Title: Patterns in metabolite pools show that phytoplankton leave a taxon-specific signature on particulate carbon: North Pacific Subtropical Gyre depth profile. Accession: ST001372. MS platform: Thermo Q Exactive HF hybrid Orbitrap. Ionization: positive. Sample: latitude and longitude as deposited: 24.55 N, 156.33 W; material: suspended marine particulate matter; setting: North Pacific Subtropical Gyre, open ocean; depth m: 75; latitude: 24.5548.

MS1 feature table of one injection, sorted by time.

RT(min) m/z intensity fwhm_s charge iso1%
4.36 126.055 1.8e5 1 - -
4.36 96.045 1.3e5 1 - -
4.36 394.208 1.2e5 3 - -
4.36 112.040 5.5e4 2 - -
4.36 141.047 4.8e5 1 1 10
4.36 123.056 4.1e5 2 - -
4.36 115.039 3.8e5 1 - -
4.36 129.055 3.6e5 1 - -
4.36 145.050 3.5e5 1 - -
4.36 109.029 2.9e5 1 - -
4.36 168.066 1.9e5 1 - -
4.36 113.024 1.3e5 2 - -
4.36 141.055 1.1e5 1 - -
4.36 186.076 7.5e4 2 - -
4.36 156.066 6.7e4 2 - -
4.36 440.213 6.7e4 6 - -
4.36 171.102 4.8e4 15 - -
4.39 156.991 5.7e5 5 - -
4.39 496.223 4.7e5 3 2 43
4.40 111.044 2.6e5 1 - -
4.40 145.050 1.9e5 1 - -
4.40 109.029 1.8e5 1 - -
4.40 129.055 1.7e5 1 - -
4.40 115.039 1.3e5 1 - -
4.40 123.046 5.0e4 7 - -
4.40 335.124 5.4e4 3 - -
4.42 447.184 1.8e5 2 1 14
4.42 442.229 7.4e4 3 - -
4.43 470.260 6.4e4 3 - -
4.44 260.128 1.4e5 2 - -
4.44 479.213 6.2e4 10 - -
4.44 280.195 5.2e4 3 - -
4.47 348.156 1.5e5 3 1 21
4.47 381.183 8.2e4 2 2 50
4.47 496.240 5.1e4 9 - -
4.47 156.991 5.9e5 5 - -
4.48 111.044 2.7e5 1 - -
4.48 99.045 2.3e5 1 - -
4.48 129.055 2.1e5 2 - -
4.48 115.039 1.9e5 1 - -
4.48 145.050 1.6e5 1 - -
4.48 126.055 1.3e5 2 - -
4.48 109.029 1.2e5 2 - -
4.48 185.117 1.1e5 5 - -
4.49 230.175 8.7e4 3 - -
4.49 202.144 6.6e4 4 - -
4.49 288.182 5.9e4 3 - -
4.50 167.107 1.6e5 5 - -
4.50 338.181 1.8e5 2 - -
4.51 156.991 6.4e5 8 - -
4.51 343.137 1.4e5 3 - -
4.52 127.039 7.4e5 2 - -
4.52 145.050 1.6e5 2 - -
4.52 502.751 1.0e5 2 2 51
4.52 216.096 1.0e5 26 - -
4.53 141.047 3.0e5 3 - -
4.53 394.208 9.0e4 4 - -
4.53 359.170 1.9e5 4 1 21
4.53 399.163 7.0e4 3 - -
4.54 422.239 2.5e5 4 1 22
4.54 456.163 1.0e5 3 - -
4.54 301.128 7.1e4 4 - -
4.56 185.154 5.3e4 8 - -
4.57 621.325 8.5e4 2 - -
4.58 614.822 4.7e4 2 - -
4.58 340.260 6.9e4 3 - -
4.59 197.020 5.2e4 3 - -
4.59 180.054 1.8e5 3 2 22
4.59 303.144 1.4e5 3 - -
4.59 364.197 9.7e4 3 - -
4.59 123.046 6.2e4 9 - -
4.59 490.576 6.1e4 2 - -
4.59 381.138 5.8e4 2 - -
4.59 359.110 5.3e4 3 - -
4.59 375.074 5.2e4 2 - -
4.60 99.045 6.0e5 3 1 4
4.60 111.044 3.1e5 1 - -
4.60 115.039 2.3e5 2 - -
4.60 109.029 2.0e5 2 - -
4.60 401.179 2.0e5 2 1 20
4.60 145.050 1.6e5 1 - -
4.60 396.223 1.5e5 2 1 24
4.60 382.207 1.2e5 3 - -
4.60 424.254 8.1e4 2 - -
4.60 361.186 7.1e4 3 - -
4.61 216.096 9.8e4 14 - -
4.61 197.048 5.5e4 9 - -
4.61 450.234 4.8e4 3 - -
4.61 359.208 4.6e4 2 - -
4.62 344.255 5.7e4 7 - -
4.63 288.181 5.4e4 3 - -
4.63 487.757 6.3e4 2 - -
4.63 345.152 5.9e4 3 - -
4.64 340.197 5.3e4 3 - -
4.65 366.203 4.8e4 5 - -
4.66 447.246 7.1e4 2 - -
4.66 123.046 5.0e4 3 - -
4.66 170.981 4.7e4 23 - -
4.67 336.192 5.4e4 4 - -
4.67 496.762 4.6e4 2 - -
4.67 450.264 6.1e4 2 2 41
4.69 571.262 4.8e4 2 2 43
4.69 484.314 4.6e4 4 - -
4.70 234.093 2.6e5 3 2 28
4.70 467.179 1.3e5 3 1 23
4.70 111.044 5.2e5 1 - -
4.70 129.055 3.3e5 2 - -
4.70 115.039 3.2e5 2 - -
4.70 99.045 2.9e5 1 - -
4.70 145.050 2.9e5 2 - -
4.70 126.055 1.2e5 1 - -
4.71 538.270 1.1e5 2 2 47
4.71 488.271 7.7e4 3 - -
4.71 123.046 6.5e4 4 - -
4.74 156.991 6.5e5 14 - -
4.74 350.208 6.3e4 6 - -
4.74 401.179 4.9e4 2 - -
4.74 364.224 4.9e4 2 - -
4.75 313.126 2.7e5 3 1 16
4.75 308.171 1.2e5 3 - -
4.75 291.144 7.0e4 3 - -
4.75 197.117 6.9e4 6 - -
4.75 112.520 4.7e4 8 - -
4.76 336.202 1.5e5 3 - -
4.77 426.709 1.7e5 3 2 49
4.77 364.233 8.3e4 3 - -
4.77 166.080 5.9e4 3 - -
4.79 167.982 7.9e4 209 - -
4.80 389.857 1.5e5 2 3 51
4.81 127.039 5.0e5 1 - -
4.81 145.050 8.0e4 2 - -
4.81 115.039 6.7e4 3 - -
4.81 173.117 5.8e4 2 - -
4.83 451.219 4.5e4 3 - -
4.84 442.229 9.8e4 2 - -
4.84 447.184 9.4e4 3 - -
4.85 295.178 2.2e5 2 2 31
4.85 419.192 7.8e4 9 - -
4.85 482.260 6.8e4 4 - -
4.85 392.228 5.5e4 3 - -
4.86 786.893 5.3e4 2 2 70
4.87 198.149 1.1e5 3 - -
4.89 364.233 4.9e4 4 - -
4.89 123.046 6.2e4 10 - -
4.89 589.297 5.4e4 2 2 91
4.90 135.097 3.4e5 1 - -
4.90 134.090 2.5e5 1 - -
4.90 489.197 5.4e4 11 - -
4.90 465.272 5.0e4 3 - -
4.91 212.165 4.6e4 2 - -
4.93 182.108 4.7e5 5 1 9
4.93 318.182 6.2e4 3 - -
4.93 197.048 4.9e4 5 - -
4.93 180.094 3.4e5 5 - -
4.93 188.564 1.7e5 22 - -
4.93 151.556 5.1e4 4 - -
4.94 171.568 5.4e5 4 2 13
4.94 151.055 3.6e5 4 2 14
4.94 133.084 2.8e5 4 - -
4.94 306.081 1.4e5 4 - -
4.94 277.056 1.2e5 4 - -
4.94 172.070 7.1e4 4 - -
4.94 301.102 6.0e4 4 - -
4.94 237.083 5.1e4 4 - -
4.94 317.075 1.9e5 4 1 13
4.94 281.027 5.1e4 4 - -
4.95 134.090 6.1e5 4 - -
4.95 111.044 5.2e5 1 - -
4.95 141.047 3.8e5 1 - -
4.95 99.045 3.6e5 1 - -
4.95 129.055 3.2e5 1 - -
4.95 115.039 2.9e5 2 - -
4.95 145.050 2.2e5 1 - -
4.95 180.096 2.1e5 4 - -
4.95 109.029 1.9e5 2 - -
4.95 231.116 1.9e5 1 - -
4.95 126.055 1.9e5 1 - -
4.95 136.100 1.7e5 4 - -
4.95 113.024 1.2e5 1 - -
4.95 110.060 1.1e5 2 - -
4.95 215.164 1.1e5 9 - -
4.95 96.045 9.7e4 1 - -
4.95 265.055 9.4e4 4 - -
4.95 152.095 6.5e4 4 - -
4.95 197.097 6.2e4 4 - -
4.95 132.102 5.7e4 2 - -
4.96 156.991 5.9e5 7 - -
4.96 216.096 9.8e4 13 - -
4.96 163.579 5.0e4 4 - -
4.96 366.203 8.3e4 3 - -
4.97 569.276 5.7e4 2 2 58
4.97 123.097 5.0e4 8 - -
4.97 601.795 8.0e4 2 2 61
4.97 123.046 5.7e4 3 - -
4.98 336.192 7.1e4 3 - -
4.99 313.155 1.9e5 3 1 24
4.99 350.208 5.5e4 2 - -
5.00 401.179 8.8e4 3 - -
5.00 396.223 6.4e4 3 - -
5.00 111.044 3.4e5 1 - -
5.00 197.154 1.8e5 17 - -
5.00 150.085 1.5e5 6 - -
5.00 424.255 5.0e4 3 - -
5.01 187.133 9.6e4 3 - -
5.01 260.165 5.1e4 3 - -
5.01 177.055 4.9e4 9 - -
5.01 324.202 1.2e5 3 - -
5.01 298.614 5.8e4 3 - -
5.02 537.253 4.8e5 2 1 20
5.02 515.271 2.8e5 2 1 21
5.02 560.329 2.8e5 2 1 26
5.02 391.227 2.1e5 2 2 43
5.02 368.161 8.9e4 3 - -
5.02 277.112 5.0e4 2 - -
5.02 123.046 7.1e4 4 - -
5.02 257.103 5.0e4 2 - -
5.04 197.048 4.9e4 13 - -
5.06 382.208 4.8e4 2 - -
5.07 216.095 8.8e4 13 - -
5.07 111.044 2.8e5 1 - -
5.07 231.116 2.1e5 1 - -
5.07 129.055 1.4e5 2 - -
5.07 99.045 1.3e5 1 - -
5.07 115.039 1.2e5 2 - -
5.08 309.227 7.7e4 7 - -
5.08 603.289 6.4e4 2 2 55
5.08 123.046 6.1e4 3 - -
5.08 331.209 5.8e4 6 - -
5.09 175.573 7.4e4 4 - -
5.09 155.060 5.7e4 6 - -
5.09 376.197 4.6e4 3 - -
5.09 284.058 6.9e4 4 - -
5.09 191.164 6.8e4 5 - -
5.09 309.112 4.6e4 4 - -
5.10 489.936 7.8e4 3 3 70
5.10 350.208 6.4e4 3 - -
5.10 478.229 5.3e4 5 - -
5.11 111.044 6.0e5 1 - -
5.11 129.055 3.1e5 1 - -
5.11 109.029 3.0e5 2 - -
5.11 113.024 2.1e5 1 - -
5.11 99.045 1.9e5 1 - -
5.11 134.090 1.9e5 1 - -
5.11 115.039 1.7e5 2 - -
5.11 145.050 1.6e5 1 - -
5.11 126.055 1.4e5 2 - -
5.11 180.096 1.2e5 1 - -
5.11 110.060 1.1e5 1 - -
5.11 96.045 1.0e5 1 - -
5.11 133.084 9.2e4 3 - -
5.11 168.066 8.8e4 1 - -
5.11 142.050 5.4e4 3 - -
5.12 156.991 6.1e5 15 - -
5.12 245.139 1.8e5 2 - -
5.12 227.128 7.6e4 2 - -
5.12 285.131 6.0e4 2 - -
5.12 195.082 1.6e5 5 1 11
5.12 332.171 1.2e5 3 - -
5.14 127.039 6.3e5 1 - -
5.14 231.116 1.7e5 1 - -
5.14 136.103 5.8e4 3 - -
5.14 480.601 1.6e5 3 3 94
5.14 123.046 6.5e4 5 - -
5.15 216.096 7.4e4 19 - -
5.15 497.204 5.7e4 2 - -
5.16 123.046 6.9e4 5 - -
5.17 371.132 1.3e5 2 - -
5.17 505.226 9.2e4 2 - -
5.17 366.176 8.9e4 2 - -
5.17 112.520 4.5e4 4 - -
5.18 318.182 9.3e4 3 - -
5.18 394.208 5.5e4 3 - -
5.18 500.271 5.4e4 2 - -
5.20 197.048 4.5e4 13 - -
5.25 197.020 4.9e4 8 - -
5.25 506.231 4.6e4 3 - -
5.26 156.991 5.9e5 6 - -
5.26 188.564 1.4e5 11 - -
5.26 448.717 9.3e4 2 2 61
5.27 94.546 1.6e5 8 - -
5.27 378.237 5.0e4 3 - -
5.29 365.134 4.5e4 2 - -
5.29 464.250 9.9e4 8 1 30
5.29 202.144 6.6e4 3 - -
5.30 433.248 9.9e4 2 - -
5.30 184.133 5.7e4 3 - -
5.30 436.218 5.4e4 11 - -
5.31 535.239 5.6e4 9 - -
5.32 127.039 4.8e5 1 - -
5.32 141.047 2.6e5 2 - -
5.32 401.181 1.1e5 8 1 20
5.32 480.281 6.0e4 9 - -
5.32 431.192 4.6e4 8 - -
5.33 441.174 4.5e4 6 - -
5.33 150.085 1.2e5 5 - -
5.34 233.079 2.7e5 3 1 11
5.35 217.105 1.1e5 7 - -
5.35 149.060 2.0e5 4 - -
5.35 125.038 1.4e5 28 - -
5.35 211.097 9.5e4 4 - -
5.35 123.046 6.7e4 2 - -
5.36 95.050 7.4e5 7 - -
5.36 151.035 6.6e5 28 1 4
5.36 95.044 2.7e5 29 - -
5.36 192.062 1.4e5 24 - -
5.36 152.036 6.8e4 25 - -
5.36 509.274 8.4e4 2 2 56
5.37 166.065 1.3e5 31 - -
5.38 156.991 5.6e5 3 - -
5.38 141.051 1.8e5 31 1 12
5.38 609.276 5.7e4 7 - -
5.38 137.065 4.7e4 3 - -
5.38 94.546 2.0e5 9 - -
5.38 494.260 6.7e4 8 - -
5.38 404.228 4.8e4 3 - -
5.39 172.170 1.3e5 4 - -
5.39 153.033 8.4e4 20 - -
5.40 156.991 6.1e5 2 - -
5.40 215.176 6.4e4 4 - -
5.40 182.033 7.1e4 30 - -
5.40 216.096 6.4e4 4 - -
5.42 318.182 5.9e4 3 - -
5.42 127.039 5.2e5 2 - -
5.42 111.044 1.1e5 1 - -
5.42 129.055 9.5e4 2 - -
5.42 145.050 8.9e4 2 - -
5.42 109.029 7.6e4 1 - -
5.42 115.039 7.5e4 2 - -
5.43 123.046 7.5e4 6 - -
5.43 124.041 1.4e5 26 - -
5.43 589.281 1.2e5 2 2 62
5.43 165.068 1.2e5 32 - -
5.44 281.175 4.8e4 2 - -
5.45 274.202 5.0e4 3 - -
5.45 146.060 7.4e4 4 - -
5.46 94.547 1.1e5 10 - -
5.46 363.228 2.7e5 3 1 25
5.46 216.094 6.5e4 19 - -
5.47 94.547 1.5e5 18 - -
5.47 191.164 8.6e4 4 - -
5.47 213.146 8.3e4 4 - -
5.47 123.046 6.6e4 2 - -
5.48 136.022 1.6e5 47 - -
5.48 473.200 6.3e4 3 - -
5.48 358.270 5.0e4 2 - -
5.49 468.245 5.3e4 3 - -
5.52 663.868 9.7e4 2 2 73
5.52 406.244 8.8e4 2 - -
5.52 123.046 7.4e4 3 - -
5.54 141.047 2.9e5 3 - -
5.54 552.303 9.3e4 10 1 34
5.55 524.271 8.7e4 9 1 30
5.55 507.245 5.5e4 7 - -
5.55 111.044 2.6e5 2 - -
5.55 109.029 1.1e5 2 - -
5.55 129.055 1.1e5 2 - -
5.55 99.045 1.0e5 2 - -
5.55 180.096 7.0e4 5 - -
5.55 470.226 5.1e4 2 - -
5.56 540.303 1.1e5 8 1 26
5.56 115.039 9.9e4 2 - -
5.56 477.234 5.5e4 8 - -
5.57 199.170 2.4e5 9 1 13
5.57 145.050 9.8e4 3 - -
5.58 156.991 5.7e5 4 - -
5.59 489.234 8.7e4 10 - -
5.59 339.158 5.7e4 2 - -
5.60 435.261 5.3e4 3 - -
5.60 123.046 8.1e4 6 - -
5.60 296.141 5.2e4 2 - -
5.61 127.039 4.2e5 2 - -
5.61 181.102 1.9e5 1 - -
5.61 216.096 8.3e4 19 - -
5.62 656.350 2.0e5 3 2 69
5.62 415.158 1.6e5 2 1 24
5.62 410.203 1.3e5 2 1 21
5.62 438.234 5.6e4 3 - -
5.62 604.319 5.3e4 3 - -
5.63 156.991 6.1e5 5 - -
5.63 342.191 6.5e4 3 - -
5.64 274.090 5.9e4 15 - -
5.64 493.288 5.7e4 2 - -
5.64 249.095 8.4e4 3 - -
5.65 243.088 1.6e5 2 - -
5.65 553.298 5.4e4 2 2 57
5.66 538.287 6.5e4 11 - -
5.66 549.255 5.2e4 9 - -
5.67 231.171 3.9e5 3 1 12
5.67 188.564 1.8e5 10 - -
5.67 453.344 1.3e5 2 1 25
5.67 498.402 5.5e4 2 - -
5.68 338.218 1.0e5 3 - -
5.68 111.541 7.8e4 22 - -
5.68 171.035 5.3e4 262 - -
5.70 94.547 8.3e4 6 - -
5.70 156.991 6.4e5 21 - -
5.70 410.203 2.1e5 2 1 15
5.70 393.176 5.1e4 2 - -
5.70 109.524 5.0e4 5 - -
5.71 415.158 2.1e5 2 1 18
